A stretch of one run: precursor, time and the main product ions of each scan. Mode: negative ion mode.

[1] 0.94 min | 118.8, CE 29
118.9 (100), 74.7 (70), 100.9 (43), 89.9 (7), 73.7 (4), 99.6 (3), 75.7 (3), 61.6 (3), 76.9 (3), 58.8 (2), 90.9 (2)

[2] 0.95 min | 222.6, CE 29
178.8 (100), 205.1 (12), 121.9 (9), 199.9 (6), 186.0 (5), 176.9 (3), 193.2 (3), 162.0 (3)

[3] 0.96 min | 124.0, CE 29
61.8 (100), 79.7 (78), 123.9 (9), 104.9 (5)

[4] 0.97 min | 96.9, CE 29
96.7 (100), 52.7 (3)

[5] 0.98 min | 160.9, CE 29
116.7 (100), 130.9 (5), 132.9 (4), 160.9 (2), 142.9 (2), 112.9 (2), 88.9 (2), 100.9 (2)

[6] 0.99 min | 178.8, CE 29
134.7 (100), 160.9 (40), 142.8 (23), 118.9 (16), 88.8 (15), 148.7 (5), 112.7 (4), 106.5 (4), 130.9 (4), 100.8 (3), 179.0 (3), 86.7 (2), 116.9 (2)

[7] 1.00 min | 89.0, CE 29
88.8 (100), 87.9 (10)

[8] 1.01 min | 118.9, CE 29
118.8 (100), 74.7 (61), 100.9 (54), 73.9 (24), 89.9 (14), 90.8 (12), 58.7 (6), 76.7 (3), 57.9 (3), 88.8 (3), 70.7 (3), 85.9 (2), 75.9 (1)

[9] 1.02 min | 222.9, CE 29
161.0 (100), 178.7 (94), 181.0 (88), 162.9 (67), 100.7 (13), 222.9 (11), 204.8 (9), 159.0 (6), 142.7 (5), 179.8 (5), 200.9 (5), 113.0 (4), 121.7 (4), 195.2 (3)

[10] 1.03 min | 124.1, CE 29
61.7 (100), 79.8 (52), 79.2 (15), 123.8 (14), 104.9 (6), 105.9 (3), 103.9 (2)

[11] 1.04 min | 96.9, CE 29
96.7 (100), 52.8 (3)

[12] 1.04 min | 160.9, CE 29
116.7 (100), 131.0 (9), 142.9 (5), 112.7 (4), 100.8 (4), 161.0 (3), 133.0 (3), 88.9 (3), 96.8 (3)

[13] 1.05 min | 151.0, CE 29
151.0 (100), 99.9 (11), 132.8 (3), 130.9 (2), 122.0 (2), 118.8 (1), 132.0 (1), 88.9 (1), 123.0 (1), 58.9 (1)

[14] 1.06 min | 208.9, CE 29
190.9 (100), 208.8 (90)

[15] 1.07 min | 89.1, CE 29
88.7 (100)

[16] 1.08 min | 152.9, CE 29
152.9 (100), 51.7 (51), 50.7 (25), 100.9 (10), 99.7 (8), 132.9 (2), 108.8 (2), 124.8 (2), 134.0 (2), 107.9 (1)

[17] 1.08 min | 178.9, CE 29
134.8 (100), 160.9 (60), 142.7 (42), 118.9 (25), 88.8 (23), 134.1 (17), 130.7 (13), 148.8 (7), 112.9 (6), 100.8 (5), 86.8 (4), 150.0 (3), 106.7 (3), 158.9 (3)

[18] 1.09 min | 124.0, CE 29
61.8 (100), 79.5 (80), 123.9 (15), 104.7 (9), 103.8 (3)

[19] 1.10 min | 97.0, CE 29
96.7 (100), 52.8 (2)

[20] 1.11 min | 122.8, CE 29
122.8 (100), 77.8 (18), 104.8 (9), 93.9 (9), 58.9 (7), 104.0 (3), 80.0 (3)

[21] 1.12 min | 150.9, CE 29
150.9 (100), 99.8 (19), 132.9 (8), 122.0 (8), 131.8 (3), 118.8 (3), 88.8 (3), 130.8 (3), 123.0 (2), 98.9 (1), 50.2 (1), 106.9 (1), 113.0 (1), 118.0 (1)

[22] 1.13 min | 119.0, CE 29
118.8 (100), 74.7 (51), 100.8 (47), 91.9 (8), 73.7 (6), 99.6 (5), 85.6 (2), 76.3 (2), 59.6 (2), 89.0 (2), 57.5 (2), 90.9 (2), 58.7 (1)

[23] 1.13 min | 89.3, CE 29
70.9 (100)

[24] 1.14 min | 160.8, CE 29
116.9 (100), 130.9 (7), 161.0 (6), 100.8 (5), 132.8 (4), 88.8 (4), 112.8 (4), 72.8 (3), 96.9 (3), 143.0 (2), 98.9 (2)

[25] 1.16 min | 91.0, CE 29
90.8 (100), 59.9 (1), 75.9 (1), 60.9 (1)

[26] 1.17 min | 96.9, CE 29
96.9 (100), 52.8 (2)

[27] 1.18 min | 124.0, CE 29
61.7 (100), 79.6 (81), 123.8 (26), 104.9 (7)

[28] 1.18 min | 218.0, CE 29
120.7 (100)

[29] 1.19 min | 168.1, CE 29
123.8 (100), 147.9 (75)

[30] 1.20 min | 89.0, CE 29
88.7 (100), 74.9 (1), 70.9 (1), 58.9 (1)

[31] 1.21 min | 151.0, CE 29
132.8 (100), 150.9 (45), 99.9 (5), 133.9 (5), 106.9 (4), 121.9 (4)

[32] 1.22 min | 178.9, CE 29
134.8 (100), 162.9 (94), 160.9 (29), 142.9 (24), 118.9 (23), 88.8 (19), 136.1 (10), 92.9 (9), 131.0 (8), 162.3 (6), 86.8 (4), 148.9 (4), 112.9 (4), 106.7 (3)

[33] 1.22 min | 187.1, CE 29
124.8 (100), 168.9 (9), 125.9 (9), 187.0 (4), 166.8 (2)

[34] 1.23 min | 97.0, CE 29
96.7 (100), 52.7 (3)

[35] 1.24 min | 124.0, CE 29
61.8 (100), 79.8 (58), 79.2 (19), 123.9 (14), 105.0 (8), 105.8 (2), 91.8 (2), 103.8 (2)

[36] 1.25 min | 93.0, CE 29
92.8 (100), 60.9 (1), 72.9 (1), 58.9 (1)

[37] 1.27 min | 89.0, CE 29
88.8 (100), 74.9 (1)

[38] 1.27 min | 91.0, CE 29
90.7 (100), 88.7 (2)

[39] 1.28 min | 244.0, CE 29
225.9 (100), 117.8 (58), 163.9 (54), 95.7 (42), 227.0 (12), 197.9 (10), 119.0 (5), 164.9 (5), 181.9 (4), 161.9 (4), 79.7 (3), 80.7 (2)

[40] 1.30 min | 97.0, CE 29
96.8 (100), 52.7 (3)

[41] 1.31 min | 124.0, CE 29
61.8 (100), 79.5 (92), 123.8 (17), 104.9 (9), 103.9 (3), 105.8 (3), 93.0 (2)

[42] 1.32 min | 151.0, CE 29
150.8 (100), 132.9 (31), 99.8 (19), 122.0 (15), 130.9 (10), 118.9 (9), 131.7 (8), 106.9 (6), 98.9 (5), 135.8 (4), 100.9 (3), 107.9 (3), 122.9 (2), 106.1 (2)

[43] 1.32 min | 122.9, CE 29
122.9 (100), 77.7 (11), 104.7 (8), 93.6 (7), 103.9 (5)

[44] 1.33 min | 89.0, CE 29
88.8 (100), 87.9 (10)

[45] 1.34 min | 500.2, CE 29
222.8 (100), 294.0 (41), 385.0 (16), 224.1 (12), 276.2 (10), 338.2 (5), 456.1 (5), 208.0 (4), 295.2 (3), 179.1 (2)

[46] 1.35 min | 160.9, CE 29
116.7 (100), 131.0 (13), 160.9 (9), 100.8 (8), 133.0 (8), 112.9 (6), 142.9 (6), 88.9 (4), 129.9 (4), 96.9 (3), 72.8 (3), 98.7 (2), 114.9 (2), 132.3 (2)

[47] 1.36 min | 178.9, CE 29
134.7 (100), 161.0 (50), 143.0 (35), 118.8 (21), 88.7 (19), 130.8 (7), 106.7 (5), 86.9 (5), 112.8 (4), 148.8 (4), 179.0 (2), 100.9 (2), 159.1 (2)

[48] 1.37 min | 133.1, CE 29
132.9 (100)

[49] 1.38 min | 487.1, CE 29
243.0 (100), 200.1 (3)

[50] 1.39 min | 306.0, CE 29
133.0 (100), 288.2 (65), 306.1 (37), 287.3 (16), 260.8 (10), 190.0 (10), 199.1 (10), 206.0 (7), 275.1 (6), 263.1 (5), 245.2 (5), 289.0 (5), 244.0 (4), 213.2 (3)

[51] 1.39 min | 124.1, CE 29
61.7 (100), 79.5 (72), 123.9 (32), 105.0 (8), 103.9 (5), 91.9 (3)

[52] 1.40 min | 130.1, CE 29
129.9 (100), 84.8 (1)

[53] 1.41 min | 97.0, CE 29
96.8 (100), 52.7 (3)

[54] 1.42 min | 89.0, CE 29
88.8 (100), 70.9 (1)

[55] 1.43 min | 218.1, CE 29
87.8 (100), 145.9 (6), 172.9 (2)

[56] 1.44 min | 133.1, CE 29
132.9 (100), 114.9 (1)

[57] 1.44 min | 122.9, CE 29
122.8 (100), 103.8 (11), 104.8 (10), 59.7 (7), 58.8 (7), 77.7 (6), 93.9 (3), 93.0 (2), 78.9 (2), 106.0 (1), 90.9 (1)

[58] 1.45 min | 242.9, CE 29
171.0 (100), 162.8 (94), 199.9 (7), 96.7 (6), 172.0 (5), 164.0 (4), 110.8 (2)

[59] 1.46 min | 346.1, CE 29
210.9 (100), 211.9 (3)

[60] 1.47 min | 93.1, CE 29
92.8 (100), 73.9 (1), 72.9 (1)

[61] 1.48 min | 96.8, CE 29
96.7 (100), 52.8 (3)

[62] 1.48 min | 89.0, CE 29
88.8 (100), 70.9 (1)

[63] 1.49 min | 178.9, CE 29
134.9 (100), 160.9 (62), 143.0 (36), 132.8 (27), 134.1 (25), 118.8 (24), 88.8 (18), 148.9 (13), 130.7 (12), 112.9 (9), 150.3 (4), 86.6 (4), 179.2 (3), 106.7 (3)

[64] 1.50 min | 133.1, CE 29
133.0 (100), 114.9 (1)

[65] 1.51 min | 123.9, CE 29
61.8 (100), 79.6 (76), 124.0 (22), 104.8 (9), 103.9 (4)

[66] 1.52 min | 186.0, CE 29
125.0 (100), 167.0 (83), 148.0 (59), 168.0 (57), 140.9 (45), 165.8 (42), 123.9 (30), 90.8 (29), 146.9 (28), 91.9 (25), 123.0 (25), 92.7 (22), 154.6 (20), 146.2 (19)

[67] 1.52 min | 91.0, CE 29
90.8 (100), 90.0 (28)

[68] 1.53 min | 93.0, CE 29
92.8 (100), 91.8 (15)

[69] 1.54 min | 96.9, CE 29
96.7 (100), 52.7 (2)

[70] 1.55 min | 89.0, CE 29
88.7 (100), 74.8 (1)

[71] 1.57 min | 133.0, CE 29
133.0 (100), 114.9 (1)

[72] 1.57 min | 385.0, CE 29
222.9 (100)

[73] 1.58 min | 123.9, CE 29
61.8 (100), 79.7 (57), 123.8 (16), 79.0 (10), 105.0 (8), 103.7 (4), 61.0 (3), 91.8 (3)

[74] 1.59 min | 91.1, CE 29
90.8 (100), 75.9 (1), 72.0 (1), 72.9 (1)

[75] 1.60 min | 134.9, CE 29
133.9 (100), 134.9 (7)

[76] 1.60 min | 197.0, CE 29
61.6 (100), 153.0 (3)

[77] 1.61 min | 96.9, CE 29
96.7 (100), 52.8 (3)

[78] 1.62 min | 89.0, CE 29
88.7 (100), 76.0 (1)

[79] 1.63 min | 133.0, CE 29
132.9 (100), 114.9 (2)

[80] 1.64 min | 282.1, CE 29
210.0 (100), 201.9 (41), 211.0 (11), 238.0 (10), 203.0 (4), 251.1 (3)

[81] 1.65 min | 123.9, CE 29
61.7 (100), 79.9 (41), 79.3 (37), 123.9 (23), 104.8 (13), 103.6 (4)

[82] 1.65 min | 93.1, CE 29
92.8 (100), 60.8 (1), 73.9 (1)

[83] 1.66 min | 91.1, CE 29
90.8 (100), 89.0 (2)

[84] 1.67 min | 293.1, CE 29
130.9 (100), 112.9 (7), 131.9 (7), 173.0 (6), 100.9 (4), 180.0 (3), 118.8 (3), 249.1 (3), 88.8 (2), 126.9 (2), 143.0 (2)

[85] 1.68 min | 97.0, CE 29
96.7 (100), 52.8 (3)

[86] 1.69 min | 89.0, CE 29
88.8 (100), 74.9 (1), 58.9 (1)

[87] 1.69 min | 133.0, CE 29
132.9 (100), 114.8 (3)

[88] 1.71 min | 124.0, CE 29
61.8 (100), 79.5 (89), 123.9 (22), 104.9 (12), 103.9 (5), 92.9 (3)

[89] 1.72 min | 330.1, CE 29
312.0 (100), 313.0 (3)

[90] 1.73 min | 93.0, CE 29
92.8 (100), 91.9 (16)

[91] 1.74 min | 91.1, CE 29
90.8 (100), 75.9 (1), 71.9 (1), 76.9 (1)

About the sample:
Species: Nicotiana tabacum
Preparation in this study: Lyophilized leaf (6 mg) extracted in methanol with recovery standards on a MicroLab STAR system; split for LC and GC. LC-MS on Thermo LTQ in positive and negative ion modes.
Material: leaf
Method: LC-MS negative ion mode, Thermo LTQ
Strain: White Burley
Study: M-CMV infected Nicotiana tabacum
Repository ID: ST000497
